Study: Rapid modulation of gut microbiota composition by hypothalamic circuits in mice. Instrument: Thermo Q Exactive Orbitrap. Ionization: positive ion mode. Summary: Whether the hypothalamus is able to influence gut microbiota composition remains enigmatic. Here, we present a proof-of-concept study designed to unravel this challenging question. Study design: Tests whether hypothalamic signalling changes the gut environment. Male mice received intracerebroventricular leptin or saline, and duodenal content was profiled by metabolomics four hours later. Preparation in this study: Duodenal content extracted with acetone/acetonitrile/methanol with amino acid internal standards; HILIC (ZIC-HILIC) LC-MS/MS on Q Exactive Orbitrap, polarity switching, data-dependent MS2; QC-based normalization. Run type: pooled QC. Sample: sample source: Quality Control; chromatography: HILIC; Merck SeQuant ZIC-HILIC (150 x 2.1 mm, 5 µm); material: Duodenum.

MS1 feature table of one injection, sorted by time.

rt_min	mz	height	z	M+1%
1.91	208.1123	1.4e5	-	-
1.91	148.0426	1.2e5	-	-
1.91	469.3017	1.1e5	-	-
1.91	473.2965	1.0e5	-	-
1.91	433.2112	9.9e4	-	-
1.91	155.0814	9.7e4	-	-
1.91	459.2814	8.9e4	-	-
1.91	470.2961	8.2e4	-	-
1.91	364.1865	7.2e4	-	-
1.91	188.0918	6.9e4	-	-
1.91	225.1233	4.9e4	-	-
1.91	95.0572	4.6e4	-	-
1.91	141.0658	3.7e4	-	-
1.97	300.1915	1.3e6	-	-
1.97	208.0637	1.2e6	-	-
1.97	314.2071	7.7e5	-	-
1.97	286.1758	5.8e5	-	-
1.97	88.0757	4.5e5	-	-
1.97	176.0739	4.5e5	1	13
1.97	399.2597	4.4e5	-	-
1.97	259.1650	2.4e5	-	-
1.97	415.2547	1.7e5	-	-
1.97	476.3063	1.6e5	-	-
1.97	195.1743	1.6e5	-	-
1.97	177.1638	1.6e5	-	-
1.97	340.2227	1.3e5	-	-
1.97	166.1226	1.1e5	-	-
1.97	152.0818	7.5e4	-	-
1.97	269.1492	5.8e4	-	-
1.97	114.0621	4.9e4	-	-
1.97	242.1497	4.3e4	-	-
1.97	419.1956	4.1e4	-	-
2.02	123.0854	4.1e5	-	-
2.02	417.2338	4.0e5	-	-
2.02	344.2177	2.9e5	-	-
2.02	173.1285	2.3e5	-	-
2.02	172.0967	2.0e5	-	-
2.02	188.0739	1.9e5	-	-
2.02	328.1864	1.1e5	-	-
2.02	168.1018	9.5e4	-	-
2.02	180.0810	8.5e4	-	-
2.02	486.2890	8.1e4	-	-
2.02	229.1181	7.6e4	-	-
2.02	555.3494	7.1e4	-	-
2.02	504.2484	6.1e4	-	-
2.02	81.0253	5.0e4	-	-
2.02	105.0699	4.3e4	-	-
2.02	85.0607	3.3e4	-	-
2.08	100.0757	1.3e6	-	-
2.08	844.6865	1.1e6	1	51
2.08	497.3582	7.8e5	-	-
2.08	425.2390	7.1e5	1	23
2.08	190.1073	5.0e5	-	-
2.08	334.1427	4.9e5	-	-
2.08	472.2222	4.5e5	1	22
2.08	480.3316	4.3e5	-	-
2.08	332.1633	3.3e5	-	-
2.08	461.2715	3.3e5	-	-
2.08	818.6715	2.9e5	1	44
2.08	155.1178	2.6e5	-	-
2.08	185.1284	2.3e5	-	-
2.08	213.1233	2.3e5	-	-
2.08	170.0811	2.3e5	-	-
2.08	399.2234	1.7e5	-	-
2.08	466.3160	1.6e5	-	-
2.08	540.4257	1.6e5	1	30
2.08	371.2285	1.5e5	-	-
2.08	141.0038	1.4e5	-	-
2.08	568.4564	1.4e5	-	-
2.08	832.6870	1.0e5	-	-
2.08	159.1128	8.5e4	-	-
2.08	180.1018	6.2e4	-	-
2.08	510.3284	5.7e4	-	-
2.08	99.0553	3.2e4	-	-
2.13	444.2448	8.1e5	1	21
2.13	669.4142	6.7e5	1	46
2.13	408.2929	6.2e5	1	25
2.13	183.1128	4.8e5	-	-
2.13	164.0739	4.0e5	-	-
2.13	551.2855	3.7e5	-	-
2.13	790.6398	2.4e5	-	-
2.13	342.2019	1.8e5	-	-
2.13	650.3891	1.4e5	1	35
2.13	441.2704	8.6e4	-	-
2.19	291.1006	6.9e5	-	-
2.19	884.5436	5.0e5	1	50
2.19	139.1117	3.3e5	-	-
2.19	278.2112	3.1e5	-	-
2.19	389.1848	1.2e5	-	-
2.19	288.1439	8.4e4	-	-
2.19	158.0812	5.8e4	-	-
2.24	274.1394	1.3e6	1	13
2.24	526.3233	3.0e5	-	-
2.24	597.3062	2.6e5	1	35
2.24	361.1964	1.6e5	-	-
2.24	447.2601	9.1e4	-	-
2.24	95.0633	5.3e4	-	-
2.24	429.2339	4.5e4	-	-
2.24	114.1277	3.0e4	-	-
2.30	456.2814	9.4e5	1	23
